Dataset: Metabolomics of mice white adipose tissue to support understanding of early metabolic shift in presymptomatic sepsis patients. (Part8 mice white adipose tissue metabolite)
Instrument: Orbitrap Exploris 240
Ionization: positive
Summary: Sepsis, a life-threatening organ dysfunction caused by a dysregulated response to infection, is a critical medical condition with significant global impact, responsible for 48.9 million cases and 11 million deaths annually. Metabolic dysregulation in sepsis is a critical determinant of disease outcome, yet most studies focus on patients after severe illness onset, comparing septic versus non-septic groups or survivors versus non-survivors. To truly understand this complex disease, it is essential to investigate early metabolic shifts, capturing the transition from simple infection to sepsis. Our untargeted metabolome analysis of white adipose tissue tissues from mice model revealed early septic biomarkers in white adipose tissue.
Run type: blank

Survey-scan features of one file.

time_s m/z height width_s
580 185.117 1.0e6 5
580 231.159 7.6e5 5
580 375.290 5.5e5 4
581 287.222 1.9e7 7
581 245.175 5.9e6 4
581 217.143 1.6e6 4
581 203.128 1.5e6 4
582 716.437 1.1e6 9
582 672.411 9.8e5 9
583 628.385 7.5e5 9
584 309.204 1.8e6 7
584 318.264 4.8e5 7
584 199.169 2.2e7 4
584 111.117 1.0e7 4
584 304.248 7.2e6 4
584 584.358 5.1e5 10
584 372.347 4.7e5 3
588 87.080 2.6e7 2
590 87.080 2.7e7 7
592 214.217 5.1e5 3
594 87.080 2.7e7 3
594 343.332 6.9e5 4
596 87.080 2.7e7 4
600 463.131 8.6e5 4
602 402.358 1.9e6 4
604 87.080 2.6e7 3
604 272.258 1.4e6 5
606 73.065 6.4e6 5
609 87.080 2.7e7 3
609 73.065 6.5e6 5
609 228.232 1.1e6 4
611 313.274 5.5e5 11
611 299.258 7.9e5 11
613 73.065 6.2e6 3
615 261.242 5.5e5 4
617 87.080 2.7e7 14
617 73.065 6.8e6 11
617 251.047 6.5e6 5
617 363.172 7.4e5 5
628 364.342 6.5e5 5
628 471.236 6.3e5 5
629 87.080 2.6e7 5
631 73.065 6.5e6 4
634 73.065 6.5e6 6
637 488.325 9.8e5 5
637 408.368 7.6e5 5
637 556.442 5.2e5 6
637 379.238 4.8e5 5
639 172.133 8.1e5 7
639 194.115 6.4e5 6
639 468.389 4.9e5 6
644 532.351 8.8e5 5
644 452.395 8.7e5 5
648 661.411 5.4e5 6
650 639.398 7.3e5 5
650 677.335 1.4e6 116
650 512.416 5.6e5 6
651 496.421 8.7e5 5
652 617.385 8.4e5 6
653 595.372 8.2e5 7
656 573.358 1.0e6 5
657 73.065 6.7e6 5
658 551.345 1.0e6 6
658 540.447 5.2e5 5
658 399.358 4.7e5 5
658 660.308 8.9e5 118
659 682.290 2.2e6 118
660 529.332 8.1e5 6
662 507.319 7.0e5 6
662 87.080 2.7e7 33
662 73.065 6.6e6 8
662 253.214 5.9e5 5
663 644.494 5.0e5 5
665 600.468 6.0e5 6
666 73.065 6.2e6 7
666 413.266 1.0e6 12
666 683.293 6.3e5 120
667 556.442 8.4e5 5
668 391.284 2.9e6 12
668 678.338 4.6e5 108
669 512.416 8.9e5 5
669 864.526 4.5e5 6
671 468.389 1.1e6 5
671 820.499 4.5e5 6
671 275.258 2.1e6 5
673 654.332 1.8e6 6
673 424.363 1.1e6 6
673 776.473 4.7e5 5
673 380.337 9.1e5 5
673 363.311 5.0e5 5
674 319.284 9.7e5 5
674 336.311 6.4e5 5
675 87.080 2.7e7 14
675 73.065 6.5e6 10
687 73.065 6.3e6 5
688 658.510 5.2e5 9
692 614.484 6.7e5 8
694 570.458 7.5e5 9
694 526.431 8.1e5 9
694 553.407 4.9e5 27
695 87.080 2.6e7 6
696 482.405 7.6e5 9
699 438.379 5.8e5 9
699 255.232 4.9e5 6
700 87.080 2.7e7 6
700 73.065 6.4e6 16
702 315.253 5.2e5 5
704 87.080 2.5e7 4
705 371.316 1.2e6 12
705 554.176 4.6e5 5
707 87.080 2.7e7 9
707 658.510 4.5e5 7
710 430.389 7.3e5 6
712 570.458 7.0e5 8
714 73.065 6.1e6 4
715 87.080 2.7e7 5
717 132.958 2.2e6 137
717 482.405 6.5e5 9
718 87.080 2.6e7 3
718 73.065 6.2e6 4
722 87.080 2.7e7 6
722 73.065 6.4e6 11
730 87.080 2.6e7 3
731 73.065 6.3e6 5
731 278.245 8.5e5 5
732 256.263 4.4e6 5
734 73.065 5.9e6 9
739 87.080 2.6e7 4
747 87.080 2.6e7 7
747 73.065 6.2e6 8
752 101.096 5.3e6 8
752 87.080 2.7e7 8
761 73.065 6.1e6 6
766 87.080 2.5e7 4
766 101.096 5.3e6 24
769 73.065 6.3e6 6
770 87.080 2.6e7 7
776 282.279 1.2e6 7
777 132.958 2.1e6 51
781 353.266 5.2e6 7
781 331.284 3.4e6 7
781 348.311 6.3e5 7
781 369.240 4.9e5 7
782 313.274 1.6e6 7
785 101.096 5.4e6 22
786 73.065 6.4e6 11
796 73.065 6.6e6 4
797 73.065 6.1e6 9
800 87.079 6.3e5 15
801 101.096 5.2e6 7
806 72.081 4.9e6 80
807 101.096 5.2e6 7
812 73.065 6.0e6 4
813 87.080 2.7e7 24
815 101.096 5.3e6 10
818 132.958 2.0e6 42
827 73.065 6.1e6 6
827 101.096 5.2e6 7
827 87.080 2.6e7 9
829 87.080 2.6e7 5
830 73.065 6.1e6 7
834 87.080 2.5e7 5
836 73.065 6.1e6 7
846 87.080 2.6e7 15
846 654.259 5.8e5 47
848 73.065 6.3e6 4
860 87.080 2.6e7 8
860 73.065 6.1e6 12
864 87.080 2.6e7 2
866 87.080 2.6e7 11
873 73.065 6.0e6 5
875 73.065 6.2e6 10
877 87.080 2.6e7 9
879 312.326 3.0e6 15
884 87.080 2.6e7 3
884 73.065 6.2e6 9
887 87.080 2.7e7 20
890 73.065 6.1e6 8
893 87.080 2.5e7 3
